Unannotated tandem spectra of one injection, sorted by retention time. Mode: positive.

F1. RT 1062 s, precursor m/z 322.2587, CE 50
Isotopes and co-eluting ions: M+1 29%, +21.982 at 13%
62.7266[91], 92.2514[85], 94.8654[83], 203.7641[100]

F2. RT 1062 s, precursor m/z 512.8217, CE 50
76.2240[92], 86.4105[100], 87.3056[95], 121.5024[96]

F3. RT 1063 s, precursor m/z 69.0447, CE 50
50.9457[14], 57.0577[15], 60.6944[13], 69.0448[100]

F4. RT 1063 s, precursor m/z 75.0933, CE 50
46.0650[93], 47.0684[100], 58.7610[24]

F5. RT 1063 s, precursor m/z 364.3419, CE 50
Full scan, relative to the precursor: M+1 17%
94.4585[100], 94.9011[90], 96.7643[82]

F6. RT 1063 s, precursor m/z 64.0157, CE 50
42.9093[100]

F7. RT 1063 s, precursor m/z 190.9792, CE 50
46.1533[88], 50.0572[88], 53.0713[83], 96.3944[76], 96.6287[72], 105.9630[100], 119.2202[75], 122.6017[83], 125.4444[78]

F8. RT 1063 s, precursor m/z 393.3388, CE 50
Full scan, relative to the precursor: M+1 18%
72.0100[20], 164.0862[22], 251.1679[24], 310.0338[18], 322.2526[100]

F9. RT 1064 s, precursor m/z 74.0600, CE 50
46.0651[100]

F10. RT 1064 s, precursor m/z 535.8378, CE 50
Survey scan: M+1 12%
57.1393[87], 62.0595[84], 62.6176[86], 82.7237[89], 183.3251[99], 308.7736[96], 364.3627[100]

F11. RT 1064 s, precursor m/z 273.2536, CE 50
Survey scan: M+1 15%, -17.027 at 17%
70.5460[65], 86.5634[65], 92.1569[70], 111.8209[68], 128.6848[68], 146.3504[68], 180.0804[100], 185.3863[76]

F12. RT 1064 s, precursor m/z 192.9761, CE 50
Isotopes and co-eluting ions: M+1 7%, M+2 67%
58.3771[86], 107.9600[100], 144.7169[89]

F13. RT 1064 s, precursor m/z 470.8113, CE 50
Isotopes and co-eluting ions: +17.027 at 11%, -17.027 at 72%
58.7149[100], 132.6357[85], 163.3685[84]

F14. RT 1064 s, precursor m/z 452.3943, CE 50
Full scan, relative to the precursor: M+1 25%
55.9817[97], 75.2266[92], 75.7409[91], 96.7042[88], 141.2097[100], 407.8042[85]

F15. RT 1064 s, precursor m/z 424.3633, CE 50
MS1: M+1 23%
58.4213[80], 96.0830[100], 97.7220[83], 101.8501[94], 106.1674[82], 384.1705[99]

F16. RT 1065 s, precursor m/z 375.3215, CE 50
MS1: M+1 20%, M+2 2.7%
54.9800[77], 63.1577[88], 75.5637[79], 80.4307[79], 83.3970[77], 103.0699[83], 105.4246[87], 270.7326[100]

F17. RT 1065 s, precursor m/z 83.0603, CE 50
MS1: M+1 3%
42.0338[100], 83.0602[23]

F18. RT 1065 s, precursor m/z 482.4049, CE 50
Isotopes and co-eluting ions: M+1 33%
53.9686[77], 89.0596[100], 421.9967[97], 445.8804[88]

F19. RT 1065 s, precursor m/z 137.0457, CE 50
46.0162[15], 47.3432[17], 90.4457[18], 137.0462[100]

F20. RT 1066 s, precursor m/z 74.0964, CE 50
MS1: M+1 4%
46.0651[10], 74.0964[100]

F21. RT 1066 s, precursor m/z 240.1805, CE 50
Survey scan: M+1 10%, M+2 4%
80.2734[91], 110.7924[100], 177.9085[88]

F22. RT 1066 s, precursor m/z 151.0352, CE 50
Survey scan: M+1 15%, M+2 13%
45.0334[100], 89.0593[49], 110.0089[45], 128.0194[90]

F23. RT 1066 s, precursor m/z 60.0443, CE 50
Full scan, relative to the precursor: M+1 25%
42.0337[2], 43.0178[35], 60.0444[100]

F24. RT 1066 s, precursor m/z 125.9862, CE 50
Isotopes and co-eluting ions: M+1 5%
40.0361[61], 45.0598[52], 46.9475[60], 48.9031[75], 55.0713[61], 59.9766[54], 71.9632[56], 72.9141[57], 98.0980[67], 104.9989[61], 108.0442[100], 115.0926[65], 115.1246[56]

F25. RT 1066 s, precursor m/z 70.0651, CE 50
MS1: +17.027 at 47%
53.9904[21], 70.0652[100]

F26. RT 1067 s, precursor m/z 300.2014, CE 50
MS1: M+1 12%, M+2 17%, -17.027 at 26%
50.0847[77], 54.0876[100], 86.6415[75], 101.8315[75], 118.3801[99], 157.4319[86], 223.6475[78], 228.6025[80], 266.3676[89]

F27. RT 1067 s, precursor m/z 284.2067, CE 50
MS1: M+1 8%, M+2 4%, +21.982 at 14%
58.9230[70], 63.0757[83], 68.9740[100], 71.4563[80], 128.8114[94]

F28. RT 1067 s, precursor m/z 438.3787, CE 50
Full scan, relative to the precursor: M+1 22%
71.9594[86], 116.8850[74], 291.2841[88], 292.7212[90], 364.4213[100]

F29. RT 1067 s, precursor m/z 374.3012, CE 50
119.0095[84], 147.1334[86], 187.9232[100], 370.2093[88]

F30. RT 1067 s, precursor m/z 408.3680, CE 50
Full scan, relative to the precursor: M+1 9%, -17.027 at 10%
112.9772[100], 208.9853[98], 321.2440[91], 381.3945[97]

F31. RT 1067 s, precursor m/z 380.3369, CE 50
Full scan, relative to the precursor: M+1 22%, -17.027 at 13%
56.5584[78], 76.4137[84], 78.9607[88], 85.3581[100], 95.7105[84], 123.3233[91], 158.9745[97], 223.5386[96], 237.9094[88], 276.6012[85]

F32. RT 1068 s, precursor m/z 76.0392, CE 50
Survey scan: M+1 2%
47.9723[57], 76.0395[100]

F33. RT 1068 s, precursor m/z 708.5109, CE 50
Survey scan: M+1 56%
87.0389[12], 98.0349[12], 121.9038[14], 248.0197[13], 251.0453[25], 327.0780[83], 353.3515[16], 383.1417[56], 439.2021[52], 495.2675[100], 551.3279[81], 607.3898[43], 663.4449[20]

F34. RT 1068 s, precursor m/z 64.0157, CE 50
62.1761[100]

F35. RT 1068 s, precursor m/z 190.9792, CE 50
52.9153[93], 66.1930[84], 74.9231[78], 94.7433[100], 105.8122[91], 112.1755[93], 118.3360[80], 124.7845[80], 150.6066[90]

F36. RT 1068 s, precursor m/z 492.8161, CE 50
88.0736[91], 97.0874[89], 226.8711[100], 295.0855[95]

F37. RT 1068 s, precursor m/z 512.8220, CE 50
54.4307[88], 88.5254[96], 89.0599[93], 96.4817[98], 98.6645[96], 131.3179[99], 163.8573[100], 178.1171[100]

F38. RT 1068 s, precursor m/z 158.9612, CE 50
50.2541[80], 51.6601[87], 66.7060[86], 131.1181[100], 135.5231[98]

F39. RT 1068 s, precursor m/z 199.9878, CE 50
47.8723[83], 49.0893[100], 89.6353[97], 94.5932[93], 132.8410[88], 179.2014[99]

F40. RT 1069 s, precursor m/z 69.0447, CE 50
40.0898[13], 40.7638[13], 50.6479[13], 57.5518[13], 69.0447[100]

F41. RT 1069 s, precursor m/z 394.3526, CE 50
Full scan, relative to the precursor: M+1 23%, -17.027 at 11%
56.8783[61], 58.0964[72], 62.8604[65], 81.3854[79], 94.5287[76], 167.3722[70], 236.9697[68], 323.2567[100], 392.1833[65]

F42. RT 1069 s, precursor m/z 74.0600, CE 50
46.0650[100]

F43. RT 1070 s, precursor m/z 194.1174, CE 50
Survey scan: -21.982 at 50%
58.0651[29], 95.0670[10], 107.0494[29], 135.0442[100], 194.1179[58]

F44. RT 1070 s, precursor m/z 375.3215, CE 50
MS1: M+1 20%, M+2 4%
81.9802[83], 106.0693[88], 116.9543[96], 187.2054[100]

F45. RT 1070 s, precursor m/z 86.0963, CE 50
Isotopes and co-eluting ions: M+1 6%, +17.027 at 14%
51.8514[40], 86.0966[100]

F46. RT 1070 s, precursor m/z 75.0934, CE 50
40.4175[31], 46.0650[83], 46.9175[36], 47.0683[100], 69.4869[31]

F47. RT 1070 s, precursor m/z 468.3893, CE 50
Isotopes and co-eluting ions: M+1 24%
54.2510[96], 55.1148[82], 90.3259[92], 94.5669[91], 122.6095[83], 198.7928[89], 436.0225[100], 463.2620[88]

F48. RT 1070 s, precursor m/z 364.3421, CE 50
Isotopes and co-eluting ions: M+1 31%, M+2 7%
50.8258[88], 52.1290[100], 71.9954[87], 94.6165[83], 113.2666[93], 233.6220[93]

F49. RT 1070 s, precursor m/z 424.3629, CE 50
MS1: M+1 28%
59.9498[80], 69.2179[76], 75.3015[90], 175.6604[87], 235.7397[74], 322.6552[94], 416.5244[100]

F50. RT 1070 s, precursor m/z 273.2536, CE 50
55.2527[39], 75.3519[38], 180.0813[100]

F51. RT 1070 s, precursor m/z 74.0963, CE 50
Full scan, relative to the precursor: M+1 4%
46.0651[11], 74.0964[100]

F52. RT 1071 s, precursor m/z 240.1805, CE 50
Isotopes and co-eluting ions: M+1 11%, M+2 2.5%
56.9258[100], 133.5177[95], 156.9042[90], 174.4734[92]

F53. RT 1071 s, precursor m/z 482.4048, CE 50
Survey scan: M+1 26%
78.1299[85], 93.0825[97], 120.6018[87], 246.4238[87], 316.5007[100], 320.0671[82]

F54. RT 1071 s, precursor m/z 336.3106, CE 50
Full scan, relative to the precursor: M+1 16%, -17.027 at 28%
57.2070[100], 73.0428[77], 80.8734[78], 122.4416[80], 179.5001[90], 214.7823[81], 287.6419[89]

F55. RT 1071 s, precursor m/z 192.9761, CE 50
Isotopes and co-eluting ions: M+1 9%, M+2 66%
46.5108[89], 60.2266[100], 78.9024[87], 95.4523[92], 154.7773[100]

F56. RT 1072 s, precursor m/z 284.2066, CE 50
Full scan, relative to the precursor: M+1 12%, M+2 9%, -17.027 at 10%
91.6596[68], 100.9921[65], 116.7829[100], 122.2684[68], 132.1887[72], 144.3332[73]

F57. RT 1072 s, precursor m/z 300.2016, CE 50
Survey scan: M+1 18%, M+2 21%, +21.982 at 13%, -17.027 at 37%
79.0706[87], 88.0713[75], 89.0599[100], 169.0727[77]

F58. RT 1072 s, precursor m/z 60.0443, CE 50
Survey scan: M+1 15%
42.0337[2], 43.0178[35], 60.0443[100]

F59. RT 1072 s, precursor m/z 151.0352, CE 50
45.0335[100], 62.8514[37], 67.1907[32], 70.5932[39], 116.5035[34], 134.7570[39]

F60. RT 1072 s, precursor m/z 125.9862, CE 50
44.3599[87], 56.1179[81], 56.1215[78], 95.0997[100], 108.0450[85]

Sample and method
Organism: Homo sapiens (uninfected)
Acquired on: Thermo Orbitrap Exploris 240
Material: red blood cells
Treatment: vehicle (DMSO)
Time: 8 h
Health: uninfected
This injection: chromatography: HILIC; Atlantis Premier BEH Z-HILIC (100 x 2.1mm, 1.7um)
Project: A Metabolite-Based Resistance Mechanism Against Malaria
